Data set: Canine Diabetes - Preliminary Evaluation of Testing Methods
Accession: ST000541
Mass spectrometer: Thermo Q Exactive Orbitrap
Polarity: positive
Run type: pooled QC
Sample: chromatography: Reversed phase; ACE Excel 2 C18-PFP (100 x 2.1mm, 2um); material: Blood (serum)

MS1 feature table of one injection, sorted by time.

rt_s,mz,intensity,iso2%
114,137.0089,1.3e5,-
114,214.5152,9.5e4,-
115,189.0046,6.8e5,-
115,155.0197,5.7e5,-
115,189.1227,2.7e5,-
115,166.5276,2.0e5,-
115,124.5075,1.6e5,-
115,164.0552,1.2e5,-
115,146.0144,6.9e5,-
115,157.5280,4.5e5,-
115,236.9978,4.4e5,-
115,81.5205,2.4e5,-
115,137.5239,9.3e4,-
115,293.9989,9.1e4,-
115,113.5047,1.7e5,-
115,179.9989,1.3e5,-
115,334.9802,1.2e5,-
115,148.5226,6.0e5,-
115,156.5142,1.7e5,-
115,219.9662,1.2e5,-
115,105.0367,1.0e5,-
116,131.5151,4.1e5,-
116,242.9821,3.4e5,-
116,272.0071,2.4e5,-
116,291.9507,1.7e5,-
116,326.9940,1.6e5,-
116,238.9666,1.1e5,-
116,139.5173,1.0e5,-
116,153.4987,9.0e4,-
116,122.5100,7.4e5,-
116,146.5151,1.6e5,-
116,134.0181,9.0e4,-
116,160.0305,2.1e5,-
116,230.9801,1.7e5,-
116,277.9892,9.3e4,-
116,97.0284,1.6e5,-
116,132.0034,1.5e5,-
117,139.0422,1.8e5,-
117,82.0263,1.1e5,-
117,101.5275,1.2e5,-
117,121.0719,1.8e5,-
118,119.0813,9.5e4,-
119,142.9618,1.3e5,-
121,102.0338,6.8e5,-
121,81.5206,6.1e5,-
121,162.9970,1.2e5,-
122,79.5195,1.5e5,-
122,100.0290,1.0e5,-
123,116.0526,1.8e5,-
123,92.5222,2.2e5,-
123,149.9401,9.8e4,-
123,120.0766,1.2e5,-
123,183.9883,1.2e5,-
123,151.0348,1.1e5,-
123,167.9768,1.0e5,-
124,105.0033,2.2e5,17
124,162.0071,2.2e5,-
124,166.9861,1.5e5,-
125,106.9918,1.9e5,-
125,122.0191,4.3e5,-
125,180.9895,1.4e5,-
125,97.0076,1.3e5,-
125,152.9468,9.2e4,-
126,126.9896,1.3e5,-
126,70.0125,7.3e5,-
126,158.0026,3.6e5,-
126,100.0327,2.7e5,-
126,99.0032,2.7e5,-
126,110.0086,1.4e5,-
126,91.0274,5.7e5,-
126,150.0139,3.7e5,-
126,120.0235,3.5e5,-
126,139.9631,3.1e5,-
126,157.9736,2.2e5,-
126,187.9864,9.2e4,-
126,126.9980,3.1e5,-
126,91.0243,1.0e5,-
127,128.0191,4.7e5,-
127,152.9971,1.8e5,-
127,176.9803,1.0e5,-
127,164.9478,1.6e5,-
127,131.9740,1.2e5,-
127,223.9878,1.2e5,-
127,142.9614,1.0e5,-
127,130.9651,5.8e5,-
127,200.9719,1.0e5,-
127,144.9609,9.7e4,-
128,113.9636,5.0e5,-
128,171.9914,3.2e5,-
128,125.0026,2.1e5,-
128,135.9452,1.7e5,-
128,148.0182,1.6e5,-
128,176.9714,1.1e5,-
128,139.9820,6.7e5,-
128,184.9851,4.9e5,-
128,116.9661,3.9e5,-
128,158.9610,3.7e5,-
128,186.9805,2.0e5,-
128,144.9919,1.5e5,-
128,129.9788,9.3e4,-
